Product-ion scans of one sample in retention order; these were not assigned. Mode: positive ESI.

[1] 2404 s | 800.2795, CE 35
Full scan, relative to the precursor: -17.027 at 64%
458.9799 ... 34.1, 441.2359 ... 26.1, 423.1930 ... 13.0, 410.9603 ... 100.0, 405.1756 ... 12.2, 393.2159 ... 78.6, 375.0067 ... 46.4, 357.0034 ... 25.2, 319.1675 ... 28.2, 231.0279 ... 25.8

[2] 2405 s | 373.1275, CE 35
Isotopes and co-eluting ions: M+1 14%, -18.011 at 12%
355.1479 ... 100.0, 343.0924 ... 60.3, 325.0810 ... 9.9, 311.2979 ... 9.7, 301.2621 ... 4.6, 299.1819 ... 4.2, 219.1122 ... 13.5

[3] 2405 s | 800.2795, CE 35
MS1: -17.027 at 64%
771.5881 ... 24.7, 754.2705 ... 24.0, 648.2710 ... 37.0, 441.2405 ... 42.4, 411.1177 ... 47.6, 410.3713 ... 34.4, 392.9736 ... 100.0, 374.9094 ... 56.6, 319.3834 ... 22.6, 248.9536 ... 18.4

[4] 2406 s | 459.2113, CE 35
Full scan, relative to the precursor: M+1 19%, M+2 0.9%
413.2874 ... 8.8, 251.0559 ... 100.0

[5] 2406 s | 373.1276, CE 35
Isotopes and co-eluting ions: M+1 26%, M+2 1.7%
355.3168 ... 100.0, 343.0780 ... 63.5, 337.2379 ... 6.7, 329.2256 ... 5.7, 325.2599 ... 16.2, 313.1943 ... 11.0, 311.1774 ... 8.9, 219.0471 ... 12.9, 201.0266 ... 4.0

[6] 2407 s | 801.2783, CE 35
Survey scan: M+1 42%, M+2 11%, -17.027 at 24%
459.0617 ... 29.5, 441.0803 ... 25.2, 423.1888 ... 12.4, 410.8506 ... 97.7, 392.9171 ... 100.0, 375.1172 ... 29.9, 357.2073 ... 11.7, 319.2091 ... 43.8, 301.1441 ... 12.0, 231.0692 ... 19.6

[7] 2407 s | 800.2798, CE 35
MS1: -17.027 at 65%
781.6409 ... 36.9, 754.2211 ... 52.4, 459.1149 ... 22.8, 440.9532 ... 32.3, 410.8662 ... 100.0, 392.9520 ... 93.2, 375.0723 ... 51.6, 356.9470 ... 25.9, 319.0972 ... 71.7, 231.1612 ... 31.0

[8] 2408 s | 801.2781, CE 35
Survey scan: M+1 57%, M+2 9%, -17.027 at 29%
459.1890 ... 11.7, 441.2712 ... 14.2, 410.8772 ... 64.3, 392.9558 ... 100.0, 375.0876 ... 28.2, 357.2122 ... 7.5, 319.2221 ... 22.2, 273.1196 ... 7.5, 248.9471 ... 11.0, 230.9674 ... 21.7

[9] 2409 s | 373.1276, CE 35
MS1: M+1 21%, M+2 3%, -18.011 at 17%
355.1654 ... 100.0, 343.0811 ... 64.5, 329.1363 ... 4.4, 325.3481 ... 8.1, 313.1922 ... 7.1, 311.2493 ... 5.2, 299.1541 ... 5.2, 219.1406 ... 14.6

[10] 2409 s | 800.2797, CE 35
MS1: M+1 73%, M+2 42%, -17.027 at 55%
767.5776 ... 25.7, 754.1208 ... 54.0, 647.6232 ... 25.4, 410.8577 ... 53.5, 392.9856 ... 100.0, 375.1086 ... 56.5, 357.0326 ... 27.3, 318.9993 ... 39.0, 248.9038 ... 34.7, 231.0305 ... 35.1

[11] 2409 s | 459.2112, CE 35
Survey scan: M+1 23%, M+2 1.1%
427.3249 ... 5.7, 413.1865 ... 10.8, 252.2079 ... 12.2, 251.1430 ... 100.0

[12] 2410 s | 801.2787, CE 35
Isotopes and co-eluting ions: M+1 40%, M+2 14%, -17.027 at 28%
458.9758 ... 21.8, 440.9493 ... 21.1, 410.9257 ... 100.0, 405.1677 ... 22.8, 393.1000 ... 92.9, 374.9745 ... 43.9, 319.0712 ... 46.7, 271.0538 ... 16.3, 248.9686 ... 18.3, 231.0828 ... 28.3

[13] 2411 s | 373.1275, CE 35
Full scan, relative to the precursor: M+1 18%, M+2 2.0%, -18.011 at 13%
364.3642 ... 4.3, 355.2539 ... 100.0, 343.1045 ... 63.9, 325.2119 ... 8.8, 299.1516 ... 4.7, 219.0699 ... 16.8

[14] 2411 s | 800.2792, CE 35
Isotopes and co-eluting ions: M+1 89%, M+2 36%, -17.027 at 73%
781.3474 ... 23.1, 767.5359 ... 28.4, 754.2093 ... 73.9, 648.3045 ... 21.0, 441.1105 ... 19.0, 410.8749 ... 100.0, 393.0268 ... 90.3, 375.0246 ... 63.7, 319.0285 ... 30.7, 231.1543 ... 46.7

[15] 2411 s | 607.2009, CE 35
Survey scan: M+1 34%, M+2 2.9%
589.3192 ... 53.8, 588.2863 ... 100.0, 571.3423 ... 18.8, 570.3810 ... 46.3, 561.1241 ... 23.9, 476.1291 ... 15.3, 459.4120 ... 25.5, 458.3226 ... 39.5, 440.3980 ... 32.0, 439.2466 ... 15.2

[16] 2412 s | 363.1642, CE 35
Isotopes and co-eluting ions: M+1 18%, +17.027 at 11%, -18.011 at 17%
345.1463 ... 100.0, 327.1900 ... 5.6, 317.1201 ... 4.0, 200.9346 ... 5.9, 183.0055 ... 11.7

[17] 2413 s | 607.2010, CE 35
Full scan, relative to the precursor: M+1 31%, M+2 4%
589.3131 ... 41.7, 588.3448 ... 100.0, 571.4137 ... 21.0, 570.2566 ... 35.7, 561.2970 ... 10.0, 459.2903 ... 12.2, 458.3329 ... 26.1, 441.3273 ... 20.6, 440.4067 ... 20.1, 411.1290 ... 12.1

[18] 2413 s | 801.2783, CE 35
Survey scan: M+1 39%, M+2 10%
783.1441 ... 24.4, 767.0416 ... 20.6, 764.2154 ... 20.3, 422.9592 ... 25.7, 411.0517 ... 57.6, 393.1042 ... 100.0, 392.4356 ... 25.0, 374.7595 ... 19.8, 357.1303 ... 40.9, 319.0443 ... 21.8

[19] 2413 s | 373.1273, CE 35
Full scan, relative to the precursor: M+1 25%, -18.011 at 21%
355.2014 ... 100.0, 354.2066 ... 8.7, 345.3027 ... 4.7, 343.1124 ... 70.9, 325.2866 ... 5.4, 313.1334 ... 4.9, 309.3345 ... 5.5, 299.2375 ... 7.0, 219.0933 ... 21.1, 201.2193 ... 4.4

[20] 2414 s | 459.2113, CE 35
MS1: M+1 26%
427.4246 ... 4.2, 413.3107 ... 10.2, 251.1420 ... 100.0, 250.1108 ... 5.6

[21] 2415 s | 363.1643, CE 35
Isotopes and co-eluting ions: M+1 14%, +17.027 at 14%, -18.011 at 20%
345.2189 ... 100.0, 201.0513 ... 4.5, 183.0309 ... 9.9

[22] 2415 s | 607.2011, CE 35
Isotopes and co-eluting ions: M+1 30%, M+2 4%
589.2924 ... 90.2, 588.2842 ... 100.0, 571.2632 ... 20.4, 570.3933 ... 56.6, 561.2615 ... 24.4, 458.3127 ... 36.3, 441.2657 ... 18.9, 440.3333 ... 53.4, 411.0074 ... 37.4, 393.0202 ... 28.8

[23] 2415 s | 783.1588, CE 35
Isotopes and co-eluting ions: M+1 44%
765.3004 ... 8.3, 577.2465 ... 4.1, 559.2949 ... 4.3, 535.1826 ... 100.0, 517.3019 ... 15.6, 329.0949 ... 6.9, 287.1896 ... 36.0

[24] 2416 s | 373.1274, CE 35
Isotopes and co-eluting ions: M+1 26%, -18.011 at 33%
355.2972 ... 100.0, 343.0864 ... 63.1, 332.0129 ... 5.3, 325.2162 ... 8.2, 219.0251 ... 17.2

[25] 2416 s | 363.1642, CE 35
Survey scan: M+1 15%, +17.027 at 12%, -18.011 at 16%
345.1725 ... 100.0, 327.2063 ... 4.9, 201.1029 ... 4.3, 182.9536 ... 11.3

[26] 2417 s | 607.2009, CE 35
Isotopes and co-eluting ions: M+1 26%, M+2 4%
589.2531 ... 45.4, 588.3390 ... 100.0, 571.3273 ... 19.7, 570.3510 ... 33.1, 458.0515 ... 36.6, 440.3657 ... 28.2, 411.0026 ... 34.8, 408.9600 ... 20.8, 393.0760 ... 32.5, 231.0295 ... 23.8

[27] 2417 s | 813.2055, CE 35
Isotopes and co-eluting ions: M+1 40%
781.4697 ... 16.3, 780.4956 ... 5.4, 727.2698 ... 11.3, 681.2274 ... 100.0, 651.3749 ... 10.3, 637.2126 ... 7.1, 595.1562 ... 12.4, 519.2380 ... 14.9, 433.2166 ... 97.9, 271.0992 ... 73.8

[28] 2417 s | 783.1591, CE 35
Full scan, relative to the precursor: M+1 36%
765.1532 ... 5.3, 577.1349 ... 5.8, 535.2356 ... 100.0, 517.3162 ... 8.7, 329.2158 ... 6.5, 287.1088 ... 38.2

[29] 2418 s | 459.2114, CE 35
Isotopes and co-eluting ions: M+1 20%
441.3828 ... 4.1, 413.3143 ... 10.4, 251.0565 ... 100.0

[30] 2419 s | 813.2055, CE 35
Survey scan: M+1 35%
781.4292 ... 12.7, 780.4142 ... 6.5, 727.2684 ... 11.8, 681.2486 ... 97.3, 651.2348 ... 8.1, 637.2358 ... 8.1, 595.3060 ... 11.5, 519.2402 ... 11.7, 433.2710 ... 100.0, 271.1780 ... 78.4

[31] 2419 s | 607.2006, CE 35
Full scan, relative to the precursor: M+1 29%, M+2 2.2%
589.2540 ... 64.1, 588.4203 ... 92.8, 570.3676 ... 41.3, 440.4176 ... 38.5, 426.8080 ... 38.5, 410.8719 ... 100.0, 408.7573 ... 34.4, 393.1235 ... 80.4, 311.1588 ... 23.2, 230.9485 ... 44.6

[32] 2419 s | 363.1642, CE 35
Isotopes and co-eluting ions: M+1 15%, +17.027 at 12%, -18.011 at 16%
345.1182 ... 100.0, 327.1915 ... 4.3, 200.9038 ... 4.5, 183.0150 ... 11.0

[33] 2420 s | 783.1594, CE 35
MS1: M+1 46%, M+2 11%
765.3577 ... 6.9, 535.2229 ... 100.0, 517.3349 ... 6.9, 329.1649 ... 7.0, 287.1407 ... 30.6

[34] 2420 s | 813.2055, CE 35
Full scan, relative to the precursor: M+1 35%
781.4257 ... 25.6, 727.2030 ... 10.2, 682.3608 ... 23.8, 681.2393 ... 100.0, 651.1683 ... 8.3, 637.2527 ... 8.1, 519.1795 ... 12.1, 434.2952 ... 16.1, 433.1520 ... 95.2, 271.1255 ... 72.0

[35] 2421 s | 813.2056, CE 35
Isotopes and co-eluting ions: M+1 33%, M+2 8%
795.3786 ... 5.8, 781.4847 ... 11.1, 727.2341 ... 13.0, 681.2161 ... 100.0, 651.3156 ... 7.9, 637.3038 ... 7.2, 595.2055 ... 13.9, 519.2368 ... 15.4, 433.1588 ... 92.0, 271.1620 ... 77.7

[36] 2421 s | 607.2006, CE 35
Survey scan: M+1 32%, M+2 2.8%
589.3120 ... 37.1, 588.5378 ... 100.0, 570.3553 ... 36.0, 440.3117 ... 20.1, 426.7022 ... 22.7, 411.0118 ... 86.1, 408.9738 ... 44.9, 393.0797 ... 47.4, 374.9210 ... 36.7, 231.0809 ... 39.1

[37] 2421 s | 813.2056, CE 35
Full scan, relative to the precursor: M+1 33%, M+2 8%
781.5067 ... 15.7, 727.2049 ... 13.6, 682.3914 ... 21.7, 681.2572 ... 100.0, 651.3466 ... 7.7, 595.1834 ... 10.5, 519.2798 ... 10.6, 434.2123 ... 15.4, 433.1765 ... 87.5, 271.0998 ... 71.6

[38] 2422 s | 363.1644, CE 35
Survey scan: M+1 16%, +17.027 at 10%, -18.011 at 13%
345.1467 ... 100.0, 327.2292 ... 4.6, 200.9632 ... 5.4, 182.9550 ... 8.9

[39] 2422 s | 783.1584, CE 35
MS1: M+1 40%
765.3187 ... 6.7, 559.2800 ... 4.8, 535.2303 ... 100.0, 517.3182 ... 13.7, 449.2876 ... 4.4, 329.2255 ... 7.1, 287.0919 ... 50.0

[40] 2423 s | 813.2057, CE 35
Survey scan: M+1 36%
781.4337 ... 11.7, 727.3596 ... 8.6, 681.2488 ... 100.0, 651.3525 ... 7.6, 637.4240 ... 9.6, 595.1790 ... 11.7, 565.2959 ... 4.8, 519.2847 ... 10.5, 433.1906 ... 100.0, 271.1169 ... 69.2

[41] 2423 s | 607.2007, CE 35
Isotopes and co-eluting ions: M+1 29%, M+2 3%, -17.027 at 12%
589.4024 ... 36.9, 588.4296 ... 79.8, 570.3323 ... 19.2, 440.3508 ... 19.7, 426.8625 ... 20.8, 410.7785 ... 100.0, 408.9666 ... 47.4, 393.0517 ... 80.2, 375.0986 ... 26.0, 230.9838 ... 41.4

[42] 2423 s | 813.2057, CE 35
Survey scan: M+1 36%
781.4513 ... 17.5, 727.1929 ... 11.2, 682.2734 ... 23.0, 681.2148 ... 100.0, 651.2610 ... 9.7, 595.1879 ... 13.0, 519.2652 ... 11.8, 434.2877 ... 14.8, 433.1685 ... 100.0, 271.1081 ... 80.5

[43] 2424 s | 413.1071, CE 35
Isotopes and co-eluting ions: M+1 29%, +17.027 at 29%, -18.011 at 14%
395.1168 ... 100.0, 377.3267 ... 9.6, 376.7044 ... 5.4, 369.0804 ... 4.7, 351.3079 ... 5.4, 309.2415 ... 7.0, 251.1703 ... 6.7, 205.0328 ... 7.4

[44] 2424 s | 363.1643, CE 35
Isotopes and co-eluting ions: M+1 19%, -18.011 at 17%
354.1818 ... 4.4, 345.1349 ... 100.0, 201.0314 ... 5.2, 182.9969 ... 11.4

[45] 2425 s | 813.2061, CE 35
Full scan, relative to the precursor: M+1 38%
781.6208 ... 9.9, 727.2175 ... 13.7, 681.2706 ... 97.3, 651.2402 ... 6.6, 637.2748 ... 8.5, 595.2488 ... 12.9, 565.2891 ... 6.0, 519.2274 ... 9.3, 433.2641 ... 100.0, 271.1208 ... 77.1

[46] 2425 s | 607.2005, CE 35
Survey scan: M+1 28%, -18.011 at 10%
589.3843 ... 30.0, 588.5546 ... 83.2, 571.1993 ... 13.3, 426.9053 ... 20.7, 410.8297 ... 100.0, 408.9023 ... 43.8, 393.0151 ... 65.0, 391.2267 ... 13.9, 375.1745 ... 15.9, 230.9520 ... 33.5

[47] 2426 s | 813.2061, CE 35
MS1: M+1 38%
781.4150 ... 12.3, 727.2107 ... 10.4, 682.3007 ... 19.6, 681.2419 ... 100.0, 651.2917 ... 8.7, 595.2490 ... 10.3, 519.2430 ... 11.5, 434.2800 ... 14.8, 433.1922 ... 96.3, 271.1426 ... 72.3

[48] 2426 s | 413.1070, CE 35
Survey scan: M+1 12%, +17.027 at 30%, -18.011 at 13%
395.1760 ... 100.0, 394.3143 ... 20.3, 377.2516 ... 10.9, 367.2893 ... 4.5, 327.2150 ... 7.4, 309.2387 ... 7.0, 251.1355 ... 6.9

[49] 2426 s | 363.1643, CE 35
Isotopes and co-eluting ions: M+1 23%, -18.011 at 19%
354.2047 ... 5.3, 345.1850 ... 100.0, 327.1879 ... 5.0, 200.9874 ... 8.7, 183.0107 ... 12.9

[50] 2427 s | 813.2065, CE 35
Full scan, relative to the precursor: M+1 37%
781.5562 ... 6.9, 727.3615 ... 10.4, 681.2504 ... 97.6, 651.2145 ... 6.7, 637.3372 ... 7.6, 595.2112 ... 11.4, 565.3111 ... 8.3, 519.2690 ... 12.9, 433.2614 ... 100.0, 271.1412 ... 74.7

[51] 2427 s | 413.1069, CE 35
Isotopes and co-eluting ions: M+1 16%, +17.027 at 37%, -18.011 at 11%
395.1962 ... 100.0, 377.0840 ... 14.1, 251.1943 ... 6.9, 147.0232 ... 4.9

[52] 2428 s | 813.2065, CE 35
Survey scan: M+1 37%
727.2282 ... 13.6, 682.4017 ... 19.5, 681.2736 ... 100.0, 651.2870 ... 12.0, 595.2366 ... 12.2, 565.2696 ... 10.4, 519.2133 ... 11.0, 434.3163 ... 14.1, 433.1889 ... 97.2, 271.1192 ... 71.0

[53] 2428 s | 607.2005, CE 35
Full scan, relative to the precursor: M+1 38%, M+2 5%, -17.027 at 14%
589.3640 ... 34.6, 588.4558 ... 100.0, 570.4072 ... 15.8, 426.9788 ... 18.3, 410.8836 ... 96.5, 409.0152 ... 33.8, 392.9813 ... 65.7, 391.1499 ... 18.5, 374.9197 ... 28.8, 231.0307 ... 25.0

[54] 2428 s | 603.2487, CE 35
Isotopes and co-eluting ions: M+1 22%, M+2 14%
585.2548 ... 100.0, 584.3705 ... 18.8, 567.3422 ... 81.5, 566.4963 ... 9.6, 549.3486 ... 11.3, 455.2849 ... 7.6, 437.3882 ... 17.4, 419.1489 ... 9.8, 387.3331 ... 6.0, 311.2621 ... 8.1

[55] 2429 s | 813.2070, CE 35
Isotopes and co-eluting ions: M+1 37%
781.4969 ... 4.6, 727.3860 ... 10.3, 681.2645 ... 100.0, 651.1808 ... 8.3, 637.2390 ... 6.8, 595.3132 ... 12.4, 565.3047 ... 13.8, 519.2058 ... 11.3, 433.2310 ... 95.5, 271.1279 ... 69.7

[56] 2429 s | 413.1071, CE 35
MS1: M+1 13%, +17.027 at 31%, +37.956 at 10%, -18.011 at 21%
395.1082 ... 100.0, 377.2896 ... 9.8, 309.1953 ... 4.3

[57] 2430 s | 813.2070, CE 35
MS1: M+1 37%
727.1919 ... 10.7, 682.3367 ... 23.9, 681.2488 ... 100.0, 595.2328 ... 12.4, 565.2546 ... 16.7, 519.3301 ... 11.6, 434.3243 ... 15.9, 433.2322 ... 90.8, 272.0879 ... 10.6, 271.1250 ... 70.1

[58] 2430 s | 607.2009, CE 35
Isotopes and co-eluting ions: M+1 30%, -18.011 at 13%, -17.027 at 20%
589.0895 ... 70.3, 588.3077 ... 71.1, 570.3729 ... 28.3, 426.8696 ... 28.8, 410.9706 ... 100.0, 410.2960 ... 27.1, 408.9343 ... 53.5, 393.0253 ... 83.1, 374.9710 ... 21.1, 231.0552 ... 41.5

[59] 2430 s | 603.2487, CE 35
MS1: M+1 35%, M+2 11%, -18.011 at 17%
585.2969 ... 100.0, 584.4593 ... 25.7, 567.4055 ... 89.2, 566.4844 ... 11.0, 549.3030 ... 10.0, 473.1726 ... 6.0, 455.3618 ... 7.6, 437.2809 ... 14.2, 419.1965 ... 7.7, 311.2491 ... 11.2

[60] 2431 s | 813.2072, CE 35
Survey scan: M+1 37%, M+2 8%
727.2008 ... 12.1, 681.2259 ... 100.0, 651.3583 ... 10.4, 637.2192 ... 6.5, 595.2905 ... 14.2, 565.2694 ... 16.9, 519.1900 ... 12.6, 433.2598 ... 99.5, 271.1245 ... 74.6

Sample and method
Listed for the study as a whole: Petroselinum crispum, blank sample
Instrument: LTQ-FT (Thermo Fisher Scientific)
Sample: organism: Petroselinum crispum; treatment: cultivation shelf grown, 15N labeled; cultivar: Paramount; tissue: root
Data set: LC-MS analysis of parsley
